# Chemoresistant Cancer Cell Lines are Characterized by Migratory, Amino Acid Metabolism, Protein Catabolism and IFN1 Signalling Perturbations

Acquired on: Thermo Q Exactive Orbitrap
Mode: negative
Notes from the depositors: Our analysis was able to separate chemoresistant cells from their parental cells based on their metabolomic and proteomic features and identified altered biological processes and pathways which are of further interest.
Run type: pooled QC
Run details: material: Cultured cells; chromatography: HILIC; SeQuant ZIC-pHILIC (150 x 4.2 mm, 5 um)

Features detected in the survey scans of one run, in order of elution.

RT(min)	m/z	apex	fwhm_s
6.99	310.7941	4.7e5	13
6.99	128.9171	4.4e5	30
7.01	107.9337	2.0e6	339
7.01	238.1080	8.0e5	53
7.01	219.8631	7.1e5	15
7.01	549.2705	6.3e5	14
7.01	404.7418	6.0e5	19
7.01	130.9309	5.4e5	26
7.01	210.8630	4.5e5	15
7.01	479.6592	4.3e5	14
7.01	319.7595	4.0e5	14
7.02	227.2011	3.1e6	61
7.02	597.3034	1.3e6	17
7.02	281.0592	1.3e6	7
7.02	390.7258	8.6e5	21
7.02	385.2334	8.0e5	21
7.02	392.7240	6.1e5	13
7.02	221.8614	5.9e5	20
7.02	200.1414	5.5e5	6
7.02	303.7915	5.1e5	15
7.02	406.7400	4.8e5	24
7.02	753.5106	4.7e5	15
7.02	402.7435	4.4e5	9
7.02	228.8291	4.3e5	21
7.04	492.5934	3.1e6	35
7.04	490.5954	2.6e6	28
7.04	242.1863	2.4e6	6
7.04	407.6561	1.3e6	36
7.04	527.3433	1.2e6	9
7.04	583.5240	1.0e6	26
7.04	333.0909	5.6e5	10
7.04	656.4881	5.2e5	36
7.04	670.4571	5.0e5	9
7.04	313.7329	3.9e5	34
7.04	487.3048	3.9e5	12
7.04	588.2040	3.8e5	17
7.05	171.0659	3.2e6	6
7.05	149.0604	1.3e6	5
7.05	448.3060	1.3e6	10
7.05	288.1557	1.2e6	5
7.05	110.0244	8.8e5	5
7.05	174.0590	6.9e5	5
7.05	278.7695	4.7e5	54
7.05	164.0349	3.8e5	5
7.07	279.0802	2.0e6	5
7.07	241.9959	1.7e6	7
7.07	241.0718	1.0e6	9
7.07	142.0996	7.7e5	4
7.07	157.0866	7.2e5	9
7.07	285.2068	5.5e5	4
7.07	287.1606	4.9e5	4
7.07	145.0867	4.9e5	8
7.07	522.2823	4.9e5	14
7.08	127.0398	3.2e6	5
7.08	823.3938	9.9e5	6
7.08	242.9942	8.7e5	8
7.08	253.5569	6.2e5	4
7.08	138.8598	5.8e5	15
7.08	189.1129	4.7e5	4
7.08	173.1177	4.5e5	4
7.10	1031.5502	2.9e6	5
7.10	579.2152	2.7e6	5
7.10	414.9688	2.0e6	4
7.10	769.0265	1.5e6	4
7.10	415.0479	9.6e5	5
7.10	416.9679	8.0e5	5
7.10	372.1550	7.2e5	7
7.10	508.1204	7.0e5	5
7.10	255.1132	6.7e5	5
7.10	376.0127	5.7e5	7
7.10	729.0860	4.8e5	5
7.11	707.1036	3.3e6	5
7.11	526.1621	3.1e6	5
7.11	742.1399	2.3e6	4
7.11	135.0447	2.3e6	5
7.11	88.2625	2.0e6	5
7.11	209.0927	1.7e6	5
7.11	237.1240	1.3e6	17
7.11	203.0016	1.1e6	5
7.11	159.0559	8.0e5	4
7.11	199.0606	7.8e5	6
7.11	185.0452	7.4e5	5
7.11	464.3012	7.4e5	5
7.11	226.0172	7.3e5	5
7.11	213.0765	6.1e5	5
7.11	93.0343	5.9e5	5
7.11	273.1315	5.5e5	4
7.11	93.0319	4.4e5	5
7.11	92.0671	4.1e5	5
7.13	206.0454	3.2e6	4
7.13	126.0016	3.2e6	4
7.13	294.7989	3.1e6	5
7.13	227.5490	3.1e6	4
7.13	133.0867	3.1e6	4
7.13	257.5124	2.7e6	4
7.13	808.1658	2.7e6	3
7.13	169.9914	2.6e6	5
7.13	172.0404	2.5e6	3
7.13	160.0434	2.5e6	4
7.13	238.0717	2.4e6	3
7.13	292.8004	2.3e6	6
7.13	127.8970	2.1e6	24
7.13	157.0502	1.9e6	5
7.13	328.1508	1.8e6	4
7.13	237.9602	1.7e6	3
7.13	650.1374	1.4e6	4
7.13	296.7974	1.4e6	6
7.13	144.0451	1.4e6	3
7.13	203.0489	1.4e6	4
7.13	357.0620	1.4e6	3
7.13	383.7312	1.4e6	5
7.13	162.9025	1.3e6	5
7.13	259.0751	1.1e6	3
7.13	376.7292	1.0e6	19
7.13	145.9913	1.0e6	3
7.13	156.0663	1.0e6	3
7.13	777.1769	1.0e6	3
7.13	142.0506	9.8e5	5
7.13	375.0296	9.1e5	8
7.13	105.0012	8.0e5	4
7.13	170.0820	7.5e5	3
7.13	96.9695	7.2e5	171
7.13	598.2091	7.1e5	4
7.13	195.0446	7.1e5	4
7.13	143.0710	7.1e5	5
7.13	173.0448	7.0e5	7
7.13	273.0908	6.6e5	3
7.13	564.1363	6.1e5	5
7.13	159.1024	6.0e5	5
7.13	326.8930	5.5e5	3
7.13	629.1575	5.2e5	4
7.13	143.0346	5.1e5	38
7.14	174.0226	1.6e6	15
7.14	258.5114	1.4e6	17
7.14	257.0775	1.3e6	4
7.14	125.0353	8.9e5	12
7.14	218.8277	7.0e5	20
7.14	472.6635	5.6e5	3
7.14	150.0349	5.6e5	4
7.14	298.1896	4.2e5	8
7.16	305.7626	3.3e6	21
7.16	301.7668	3.0e6	21
7.16	392.6973	3.0e6	19
7.16	394.6952	2.4e6	19
7.16	483.6274	1.1e6	18
7.16	390.6992	1.1e6	20
7.16	396.6932	8.7e5	21
7.16	144.0662	8.3e5	11
7.16	485.6253	7.8e5	20
7.16	200.1651	6.6e5	9
7.16	479.6310	5.9e5	22
7.16	570.5616	5.4e5	15
7.16	572.5593	5.2e5	12
7.16	378.7279	3.9e5	4
7.17	306.1552	1.9e6	11
7.17	481.6295	1.1e6	18
7.17	244.1547	1.0e6	10
7.19	567.5564	5.5e5	23
7.19	183.0160	5.4e5	10
7.20	403.6605	3.2e6	64
7.20	634.3476	2.2e6	9
7.20	581.5260	8.3e5	18
7.20	583.5234	6.9e5	18
7.20	254.6973	6.5e5	15
7.20	367.7290	6.0e5	34
7.20	579.5269	5.4e5	10
7.20	363.7327	5.1e5	19
7.20	290.8143	5.0e5	5
7.20	670.4579	4.3e5	5
7.20	306.7823	4.1e5	6
7.22	496.5889	4.4e5	26
7.25	581.9482	6.7e5	17
7.25	288.4731	6.3e5	14
7.25	488.5979	5.8e5	10
7.26	307.7605	8.1e5	20
7.28	285.7988	3.4e6	21
7.28	267.4775	8.5e5	17
7.28	289.4719	5.8e5	16
7.28	298.1552	5.8e5	16
7.29	577.9525	2.3e6	19
7.29	579.9507	2.1e6	19
7.29	518.0263	1.8e6	17
7.29	546.9902	5.6e5	14
7.29	189.0679	3.9e5	9
7.31	516.0290	3.0e6	18
7.31	283.8007	2.7e6	20
7.31	87.0448	1.8e6	9
7.31	374.7312	1.6e6	17
7.31	287.7971	1.6e6	20
7.31	517.0255	1.2e6	15
7.31	883.4852	1.1e6	16
7.31	1096.9884	9.9e5	9
7.31	372.7332	9.0e5	18
7.31	547.9902	8.9e5	12
7.31	266.4782	8.1e5	16
7.31	547.4883	6.5e5	11
7.31	463.6634	5.9e5	13
7.31	1094.9882	5.3e5	13
7.31	604.9640	5.0e5	18
7.31	579.4491	4.6e5	15
